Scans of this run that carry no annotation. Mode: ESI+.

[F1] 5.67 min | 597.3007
m/z 81.071   10, 93.072   7, 95.088   7, 105.072   6, 107.088   9, 119.088   7, 121.104   8, 126.025   43, 133.104   9, 135.120   6, 147.120   6, 159.120   6, 161.136   7, 175.152   6, 201.169   15, 208.068   6, 215.184   8, 321.264   6, 339.276   8, 346.189   5, 464.292   100, 482.303   13

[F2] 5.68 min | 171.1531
m/z 55.056   26, 72.046   93, 83.087   28, 89.073   94, 100.114   5, 119.969   4, 171.153   100

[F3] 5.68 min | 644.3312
m/z 55.056   6, 83.087   7, 120.083   11, 124.078   13, 126.094   7, 138.094   13, 148.079   42, 162.095   99, 166.090   13, 180.106   100, 181.109   15, 188.075   6, 206.086   48, 216.107   12, 262.113   9, 280.124   9, 303.177   7, 306.104   7, 419.226   14, 433.206   7, 519.245   14, 644.331   29

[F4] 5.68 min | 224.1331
m/z 51.946   1, 53.040   3, 58.067   15, 60.082   9, 77.040   2, 79.056   22, 91.056   16, 93.072   64, 95.051   5, 103.056   3, 105.047   4, 113.966   4, 119.052   9, 121.068   23, 141.962   2, 155.978   4, 165.058   38, 177.959   2, 200.977   3, 224.133   100

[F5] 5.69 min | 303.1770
m/z 96.083   4, 120.083   11, 121.091   7, 124.078   37, 137.063   5, 138.094   5, 148.079   6, 162.095   4, 166.091   12, 180.106   85, 213.106   4, 215.122   10, 227.124   5, 228.130   11, 229.138   4, 230.145   6, 243.154   63, 244.156   4, 257.134   4, 285.161   4, 288.151   4, 303.176   100

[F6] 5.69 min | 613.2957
m/z 81.072   9, 105.072   11, 119.088   10, 126.025   79, 133.104   10, 145.104   10, 157.105   13, 159.120   15, 171.120   10, 185.136   10, 199.152   14, 208.068   14, 209.137   22, 213.168   11, 227.148   16, 227.184   10, 319.249   21, 337.260   36, 462.277   100, 480.288   57, 498.299   41, 516.310   16

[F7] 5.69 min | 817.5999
m/z 81.072   17, 93.072   10, 95.088   9, 105.072   12, 107.088   11, 109.104   7, 119.088   11, 121.104   8, 131.088   7, 133.104   11, 135.120   8, 145.104   11, 147.120   13, 159.120   25, 161.136   15, 173.136   8, 185.136   6, 199.152   7, 213.168   8, 337.260   12, 355.270   100, 373.281   75

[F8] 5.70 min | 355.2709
m/z 81.072   18, 91.056   7, 93.072   12, 95.088   15, 105.072   17, 107.088   14, 109.103   7, 119.088   11, 121.104   10, 131.088   10, 133.104   15, 135.120   6, 145.104   13, 147.120   10, 159.120   27, 161.136   12, 173.136   9, 199.152   8, 213.168   9, 319.248   8, 337.259   8, 355.270   100

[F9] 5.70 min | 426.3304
m/z 55.056   10, 81.072   21, 91.056   10, 93.072   16, 95.088   18, 105.072   19, 107.088   12, 109.104   13, 119.088   20, 121.104   13, 133.105   13, 135.120   12, 145.104   14, 147.120   16, 159.120   26, 161.136   14, 165.094   58, 203.112   11, 301.188   15, 337.260   15, 355.271   100, 373.281   51

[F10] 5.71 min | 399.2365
m/z 55.056   11, 79.056   4, 83.087   16, 107.052   63, 108.083   76, 126.094   8, 150.095   28, 166.090   4, 167.098   4, 168.106   100, 180.106   6, 214.127   22, 233.170   3, 256.138   3, 272.135   4, 273.137   9, 274.150   52, 275.181   15, 293.192   36, 339.216   5, 381.225   3, 399.236   32

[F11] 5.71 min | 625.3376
m/z 55.056   17, 83.087   12, 126.094   19, 148.079   22, 162.095   16, 166.090   92, 180.106   20, 215.122   12, 216.107   16, 275.144   17, 291.177   15, 315.140   13, 317.158   13, 335.167   13, 340.210   29, 380.206   12, 382.221   13, 400.230   49, 482.237   13, 500.248   32, 607.325   34, 625.335   100

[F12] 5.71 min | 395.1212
m/z 79.056   11, 97.031   6, 105.072   5, 107.051   100, 124.078   6, 139.042   26, 149.027   8, 153.022   13, 165.022   87, 179.038   11, 183.033   31, 195.032   7, 212.112   7, 226.127   13, 243.070   6, 255.071   5, 259.066   6, 271.066   6, 271.125   16, 272.133   14, 289.077   20, 301.077   77

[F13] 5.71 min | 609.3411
m/z 55.056   6, 83.087   7, 106.067   6, 108.083   20, 126.094   7, 136.115   7, 138.095   9, 148.079   32, 150.095   20, 166.090   61, 168.106   32, 180.106   100, 245.133   14, 273.166   6, 287.145   25, 291.176   25, 293.192   33, 301.161   18, 305.156   36, 305.191   7, 484.253   10, 591.330   8

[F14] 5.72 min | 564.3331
m/z 79.056   8, 81.072   14, 93.072   11, 95.087   22, 105.072   13, 107.088   12, 109.104   7, 119.088   13, 121.104   10, 131.088   8, 133.104   9, 145.104   15, 147.120   9, 157.105   7, 159.120   18, 161.136   8, 171.120   9, 199.152   8, 213.168   11, 241.199   7, 413.314   100, 431.324   73

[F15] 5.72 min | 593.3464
m/z 55.056   3, 83.087   4, 120.083   2, 121.091   4, 136.079   10, 164.074   13, 180.106   5, 211.127   13, 212.135   9, 225.143   12, 269.133   5, 270.141   7, 271.149   9, 283.150   6, 285.166   38, 325.161   2, 343.172   55, 344.180   100, 345.183   3, 468.260   11, 469.266   8, 593.345   92

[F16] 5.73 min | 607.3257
m/z 120.083   4, 121.091   3, 124.079   19, 136.115   13, 138.094   7, 148.079   8, 162.094   3, 166.090   21, 180.106   100, 243.115   3, 245.133   8, 259.186   6, 273.164   3, 280.846   3, 287.146   11, 291.177   7, 301.160   29, 303.142   5, 303.176   40, 305.156   20, 482.241   4, 597.379   3

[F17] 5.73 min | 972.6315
m/z 70.067   10, 81.072   12, 86.098   11, 93.072   10, 95.088   18, 105.072   9, 119.088   10, 131.088   11, 133.104   11, 145.104   13, 147.120   10, 157.104   10, 159.120   14, 171.120   9, 213.168   14, 227.185   9, 413.313   100, 431.325   94, 449.334   23, 466.363   33, 484.371   21, 564.158   13

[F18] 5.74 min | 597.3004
m/z 81.072   9, 93.072   7, 95.087   8, 107.088   8, 119.088   9, 121.104   9, 126.025   49, 133.104   7, 147.120   9, 149.136   6, 159.120   7, 161.137   7, 175.152   7, 201.168   11, 208.068   11, 215.183   8, 321.264   6, 339.274   11, 345.184   8, 346.187   7, 464.292   100, 482.304   14

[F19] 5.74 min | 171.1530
m/z 55.056   19, 72.046   97, 75.050   3, 83.087   29, 89.073   100, 100.114   5, 111.083   7, 171.153   92

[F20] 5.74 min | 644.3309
m/z 83.087   6, 120.083   12, 124.078   9, 132.083   6, 138.094   8, 148.079   34, 162.095   100, 166.090   7, 180.106   82, 181.110   11, 188.075   9, 206.086   49, 216.107   15, 244.100   7, 262.113   8, 280.123   7, 306.104   12, 419.226   32, 433.205   8, 519.244   9, 626.319   6, 644.330   21

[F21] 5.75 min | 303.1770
m/z 119.088   4, 120.083   9, 121.091   3, 124.078   17, 134.099   3, 138.094   4, 147.084   8, 148.079   7, 166.090   10, 180.106   40, 214.114   3, 215.123   10, 215.159   5, 226.127   4, 227.124   3, 228.129   8, 229.139   4, 230.146   6, 243.154   69, 244.157   6, 285.165   5, 303.176   100

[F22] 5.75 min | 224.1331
m/z 58.067   13, 60.080   1, 60.082   8, 60.085   1, 79.056   21, 91.056   18, 93.072   65, 95.051   5, 103.056   3, 103.970   1, 105.047   2, 113.966   4, 114.951   2, 119.052   9, 121.067   26, 141.962   1, 155.979   2, 159.973   1, 165.058   34, 200.977   2, 209.046   1, 224.133   100

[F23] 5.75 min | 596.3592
m/z 55.056   26, 83.087   29, 124.079   9, 126.094   12, 152.074   12, 166.090   27, 180.105   19, 212.134   8, 271.148   8, 272.154   9, 285.165   22, 286.169   16, 287.172   9, 343.172   9, 344.178   29, 345.186   98, 346.188   63, 347.190   8, 464.293   8, 470.272   20, 471.274   18, 596.362   100

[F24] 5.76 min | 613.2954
m/z 81.072   9, 95.088   9, 105.072   10, 107.088   11, 119.088   10, 126.025   68, 145.104   9, 157.105   10, 159.120   12, 183.121   8, 185.136   10, 199.152   12, 208.068   15, 209.137   22, 213.168   11, 227.148   14, 319.249   20, 337.259   32, 462.277   100, 480.288   52, 498.298   41, 516.310   19

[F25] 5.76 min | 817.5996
m/z 81.072   20, 93.072   13, 95.087   16, 105.072   16, 107.088   15, 109.104   12, 119.088   16, 121.104   14, 131.088   10, 133.104   17, 135.120   14, 145.104   14, 147.120   20, 159.120   36, 161.136   17, 173.136   13, 185.137   9, 199.152   9, 213.168   9, 337.259   15, 355.270   100, 373.281   70

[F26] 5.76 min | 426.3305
m/z 67.056   10, 81.072   18, 91.056   10, 93.072   13, 95.087   11, 105.072   18, 107.088   17, 109.103   12, 119.088   14, 121.104   11, 131.088   10, 133.104   16, 135.120   11, 145.104   13, 159.120   21, 161.136   13, 165.094   34, 203.111   11, 301.187   11, 337.259   20, 355.271   100, 373.281   63

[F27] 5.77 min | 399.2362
m/z 55.056   13, 79.056   7, 83.087   17, 107.051   62, 107.088   4, 108.083   75, 109.104   4, 126.094   10, 150.095   28, 166.090   5, 167.098   7, 168.105   100, 180.105   8, 214.127   19, 256.138   5, 274.149   55, 275.181   16, 293.192   45, 339.212   4, 381.225   4, 381.324   7, 399.236   31

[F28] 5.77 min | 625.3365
m/z 55.056   12, 70.067   5, 83.087   17, 120.084   6, 126.094   10, 148.079   11, 162.095   17, 166.090   14, 180.106   12, 188.074   5, 206.085   14, 215.122   17, 216.106   5, 231.154   6, 257.134   14, 275.144   18, 340.208   11, 400.231   100, 482.237   8, 500.247   29, 607.325   7, 625.334   27

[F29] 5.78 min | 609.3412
m/z 107.052   6, 120.083   5, 121.091   4, 124.078   5, 126.094   5, 136.078   4, 138.094   8, 162.094   4, 166.090   5, 180.106   100, 245.134   13, 287.145   22, 301.161   24, 303.174   4, 305.156   30, 305.191   7, 343.172   7, 347.168   5, 359.167   8, 466.244   6, 484.253   9, 591.329   6

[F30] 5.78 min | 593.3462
m/z 55.056   3, 83.087   4, 121.091   3, 136.079   13, 164.074   11, 180.106   8, 211.127   15, 212.135   10, 225.143   9, 226.151   2, 269.134   4, 270.141   7, 271.150   10, 283.149   4, 285.166   36, 301.161   2, 343.172   45, 344.180   100, 345.183   3, 468.259   11, 469.268   8, 593.345   100

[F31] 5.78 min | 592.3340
m/z 136.079   25, 137.082   3, 164.074   20, 165.078   3, 180.106   9, 211.128   9, 212.132   3, 225.142   10, 226.147   3, 269.136   2, 283.151   4, 285.165   3, 299.145   5, 300.150   3, 301.162   3, 303.181   2, 343.172   100, 344.176   69, 466.244   5, 467.249   11, 468.256   6, 592.333   60

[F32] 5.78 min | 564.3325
m/z 67.056   10, 81.072   17, 93.072   14, 95.087   19, 105.072   17, 107.088   14, 109.104   10, 119.088   16, 121.104   12, 131.088   9, 133.104   14, 145.104   21, 147.120   8, 157.105   14, 159.120   17, 171.121   11, 173.137   9, 213.169   17, 227.184   11, 395.301   8, 413.313   100, 431.324   96

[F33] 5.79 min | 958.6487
m/z 81.072   13, 93.072   11, 95.088   12, 105.072   13, 107.088   17, 109.104   27, 119.088   15, 121.104   10, 133.104   10, 145.104   23, 147.120   14, 159.120   21, 173.136   11, 185.136   10, 213.168   19, 255.216   13, 363.311   13, 381.323   73, 399.334   100, 417.345   67, 435.355   33, 452.381   15

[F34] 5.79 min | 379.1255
m/z 55.019   2, 67.056   1, 79.056   2, 81.035   1, 95.051   2, 97.030   2, 107.051   22, 119.052   1, 121.067   3, 123.010   1, 137.026   2, 141.021   4, 147.047   7, 153.021   11, 165.022   100, 179.038   1, 183.033   31, 191.038   2, 259.065   4, 273.081   20, 285.082   46, 379.125   35

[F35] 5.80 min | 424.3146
m/z 79.056   10, 81.072   18, 91.056   10, 93.072   12, 95.087   20, 105.072   11, 107.088   13, 119.088   11, 121.104   12, 131.088   13, 143.089   12, 145.104   19, 157.105   16, 159.120   15, 161.137   10, 197.137   12, 211.153   11, 335.244   20, 353.255   77, 371.265   100, 388.265   10, 389.274   17

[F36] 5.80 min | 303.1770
m/z 79.056   3, 95.087   5, 120.083   7, 124.078   22, 137.062   5, 138.094   6, 147.084   6, 148.079   7, 166.090   8, 174.094   3, 180.106   55, 200.134   4, 215.124   10, 226.126   4, 228.130   4, 229.138   6, 230.146   5, 243.154   69, 244.159   4, 257.133   6, 288.150   3, 303.176   100

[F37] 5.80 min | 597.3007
m/z 55.056   18, 81.072   11, 83.087   13, 93.072   8, 95.087   12, 107.088   10, 121.104   8, 126.025   44, 133.104   11, 147.120   11, 161.136   10, 166.090   14, 201.168   18, 208.068   9, 215.184   9, 339.274   9, 345.188   25, 346.192   24, 347.193   11, 464.292   100, 471.277   10, 482.307   17

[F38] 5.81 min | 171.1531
m/z 55.056   24, 72.046   100, 83.087   37, 89.073   97, 100.114   6, 111.083   5, 113.857   3, 148.981   5, 171.153   94

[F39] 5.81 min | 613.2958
m/z 81.072   9, 105.072   11, 107.088   12, 119.088   11, 126.025   73, 145.104   13, 157.104   11, 159.120   13, 171.120   9, 183.121   9, 185.136   11, 199.153   15, 208.068   17, 209.137   25, 213.169   12, 227.148   16, 319.248   21, 337.259   32, 462.277   100, 480.288   57, 498.299   44, 516.309   18

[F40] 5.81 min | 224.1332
m/z 53.040   2, 58.067   13, 60.082   7, 77.040   2, 79.056   22, 91.056   17, 93.072   67, 94.086   1, 95.051   6, 103.056   3, 105.047   4, 112.895   2, 113.966   4, 119.052   7, 121.067   23, 131.977   2, 141.962   2, 155.978   2, 159.973   2, 165.058   34, 200.976   2, 224.133   100

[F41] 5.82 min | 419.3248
m/z 56.889   3, 57.071   58, 71.087   100, 79.056   4, 81.072   6, 85.103   50, 119.052   5, 149.027   91, 276.285   4, 353.166   5

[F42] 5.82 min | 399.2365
m/z 55.056   17, 79.056   6, 81.072   7, 83.087   12, 95.088   6, 105.072   9, 107.051   58, 107.088   6, 108.083   67, 109.104   7, 126.094   7, 145.104   6, 150.094   33, 166.090   8, 168.106   100, 180.105   9, 214.127   20, 274.149   53, 275.181   14, 293.192   41, 381.322   14, 399.236   31

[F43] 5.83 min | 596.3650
m/z 55.056   34, 83.087   36, 124.078   13, 126.025   9, 126.094   16, 152.074   19, 166.090   44, 167.093   10, 178.090   14, 180.106   22, 212.133   8, 213.140   9, 226.149   7, 272.156   8, 285.165   21, 286.169   15, 344.177   13, 345.187   100, 346.190   59, 470.272   24, 471.279   20, 596.363   95

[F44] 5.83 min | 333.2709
m/z 55.056   28, 67.056   84, 69.071   20, 79.056   19, 81.072   99, 85.103   12, 91.056   13, 93.072   26, 95.088   70, 105.072   17, 107.088   16, 109.104   33, 113.098   19, 121.104   33, 123.120   17, 133.104   16, 137.063   13, 149.136   15, 167.074   15, 261.226   13, 279.238   100, 297.250   18

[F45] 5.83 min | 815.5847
m/z 67.056   16, 81.072   26, 93.072   20, 95.088   34, 105.072   25, 119.088   21, 133.104   16, 135.120   18, 143.089   19, 145.104   24, 159.120   31, 185.136   19, 199.152   19, 209.137   19, 271.175   21, 335.243   42, 353.255   100, 355.270   82, 371.267   53, 373.281   87, 389.277   36, 391.290   16

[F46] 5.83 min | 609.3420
m/z 55.056   3, 107.052   3, 120.084   3, 121.091   3, 124.079   4, 126.094   5, 138.094   9, 180.106   100, 214.127   3, 217.137   3, 245.133   13, 266.267   3, 273.164   4, 287.145   23, 301.161   16, 305.156   36, 305.192   7, 343.173   4, 347.164   4, 359.167   5, 466.244   7, 591.328   9

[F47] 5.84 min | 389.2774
m/z 79.056   11, 81.072   22, 93.072   17, 95.088   23, 105.072   24, 107.088   17, 109.104   12, 119.088   15, 121.104   12, 133.104   15, 143.089   13, 145.104   18, 157.104   17, 159.120   16, 197.137   11, 245.159   12, 271.175   16, 317.233   17, 335.244   44, 353.255   100, 371.265   47, 389.276   26

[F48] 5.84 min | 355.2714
m/z 55.056   8, 67.056   11, 81.072   25, 91.056   9, 93.072   16, 95.088   18, 105.072   27, 107.088   17, 109.104   9, 119.088   20, 121.104   11, 131.088   15, 133.104   18, 135.120   12, 145.104   21, 147.120   14, 157.105   9, 159.120   32, 161.136   12, 173.137   11, 337.260   16, 355.271   100

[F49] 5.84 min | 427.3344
m/z 67.056   16, 81.072   29, 93.072   23, 95.088   22, 105.072   28, 107.088   19, 109.103   17, 119.088   20, 121.104   15, 133.104   17, 145.104   18, 147.120   14, 159.121   34, 160.124   20, 165.094   66, 338.262   17, 355.270   54, 356.274   100, 373.280   42, 374.285   73, 391.292   18, 392.294   19

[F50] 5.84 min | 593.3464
m/z 55.056   4, 83.087   4, 120.083   3, 121.091   4, 136.079   14, 164.074   14, 180.106   10, 211.127   15, 212.135   11, 225.143   14, 269.134   4, 270.142   10, 271.150   11, 283.150   6, 285.166   41, 301.162   3, 343.172   50, 344.180   99, 345.181   3, 468.259   13, 469.266   9, 593.345   100

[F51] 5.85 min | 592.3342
m/z 136.079   25, 137.082   5, 164.074   28, 165.078   3, 180.106   12, 181.109   3, 211.127   13, 212.132   5, 225.143   12, 226.149   4, 269.134   5, 271.149   4, 283.150   6, 285.165   9, 299.145   7, 300.149   3, 301.161   4, 343.173   100, 344.176   79, 466.243   8, 467.246   12, 592.334   59

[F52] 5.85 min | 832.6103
m/z 95.088   13, 105.072   14, 143.089   15, 145.104   14, 157.104   16, 159.120   14, 209.138   15, 235.153   18, 245.159   14, 253.164   14, 271.176   17, 317.233   16, 335.245   34, 353.255   100, 354.258   15, 355.268   20, 371.265   41, 373.280   30, 389.276   71, 391.295   16, 407.289   16, 424.315   36

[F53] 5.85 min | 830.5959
m/z 93.072   9, 95.088   11, 143.089   11, 145.104   14, 157.105   9, 159.120   10, 171.120   9, 199.153   9, 209.137   9, 213.168   9, 227.148   11, 235.151   8, 245.159   11, 253.164   10, 271.175   14, 317.233   14, 335.245   36, 353.254   100, 371.266   82, 389.277   98, 407.287   84, 424.314   35

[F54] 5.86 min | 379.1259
m/z 55.019   3, 79.056   3, 81.072   2, 95.051   2, 97.031   2, 97.067   2, 107.052   21, 109.104   2, 121.067   2, 123.010   3, 123.121   2, 137.027   2, 141.021   4, 147.047   8, 153.022   14, 165.022   100, 183.033   27, 191.038   4, 259.065   2, 273.081   20, 285.082   41, 379.126   34

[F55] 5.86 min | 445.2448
m/z 63.926   5, 67.056   7, 71.022   4, 81.072   8, 91.056   6, 93.072   8, 95.087   9, 105.073   6, 119.088   16, 121.043   5, 140.104   5, 165.094   26, 222.098   5, 445.244   100

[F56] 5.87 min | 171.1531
m/z 55.056   19, 72.046   85, 83.087   26, 89.073   72, 100.114   4, 156.096   4, 171.153   100

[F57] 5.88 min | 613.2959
m/z 81.072   10, 95.087   9, 105.072   11, 107.088   11, 119.088   10, 126.025   65, 133.104   9, 145.104   10, 157.104   13, 159.120   12, 185.136   9, 199.152   13, 208.068   12, 209.137   22, 213.168   11, 227.148   15, 319.249   19, 337.259   34, 462.277   100, 480.288   55, 498.299   39, 516.309   16

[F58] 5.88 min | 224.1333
m/z 53.040   2, 58.067   16, 60.082   9, 77.040   2, 79.056   26, 91.056   19, 93.072   74, 95.051   5, 97.971   2, 103.057   4, 105.047   3, 113.966   4, 119.052   7, 121.067   25, 141.962   3, 155.978   3, 159.972   1, 162.968   2, 165.058   40, 175.996   2, 200.976   3, 224.133   100

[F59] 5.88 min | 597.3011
m/z 67.056   5, 81.072   5, 95.088   7, 107.088   5, 119.088   8, 121.104   5, 126.025   49, 131.089   5, 133.104   6, 135.120   7, 147.120   6, 149.136   8, 163.115   5, 175.152   6, 201.168   7, 208.068   7, 215.183   7, 321.265   6, 339.273   6, 346.191   9, 464.293   100, 482.304   16

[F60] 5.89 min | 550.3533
m/z 67.056   12, 69.071   13, 79.056   10, 81.072   27, 93.072   16, 95.088   24, 105.072   21, 107.088   21, 109.104   27, 119.088   21, 121.104   11, 133.104   12, 145.104   26, 147.120   16, 159.120   22, 213.168   13, 227.184   11, 363.311   14, 381.323   99, 399.334   100, 417.345   93, 509.231   11

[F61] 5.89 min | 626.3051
m/z 67.056   8, 70.030   15, 79.056   5, 81.071   6, 88.041   100, 91.056   11, 93.072   9, 95.088   4, 102.969   4, 105.072   8, 107.088   4, 119.088   4, 126.025   5, 129.073   4, 131.089   5, 145.064   16, 145.104   6, 177.036   4, 391.185   6, 480.235   10, 554.697   4, 626.306   15

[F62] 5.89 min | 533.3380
m/z 81.072   22, 84.046   11, 91.056   12, 95.087   17, 107.088   16, 119.088   17, 121.104   16, 126.025   65, 133.104   17, 145.104   14, 147.120   10, 159.121   16, 199.151   13, 209.137   18, 227.148   16, 227.183   13, 241.199   11, 319.247   15, 337.260   29, 462.276   100, 480.288   70, 498.296   12

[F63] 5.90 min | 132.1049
m/z 69.072   7, 86.098   100, 88.006   22, 89.004   13, 97.012   10, 98.009   6, 115.967   3, 116.974   1, 117.962   2, 132.105   3

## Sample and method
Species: Mus musculus
Instrument: Q Exactive
Data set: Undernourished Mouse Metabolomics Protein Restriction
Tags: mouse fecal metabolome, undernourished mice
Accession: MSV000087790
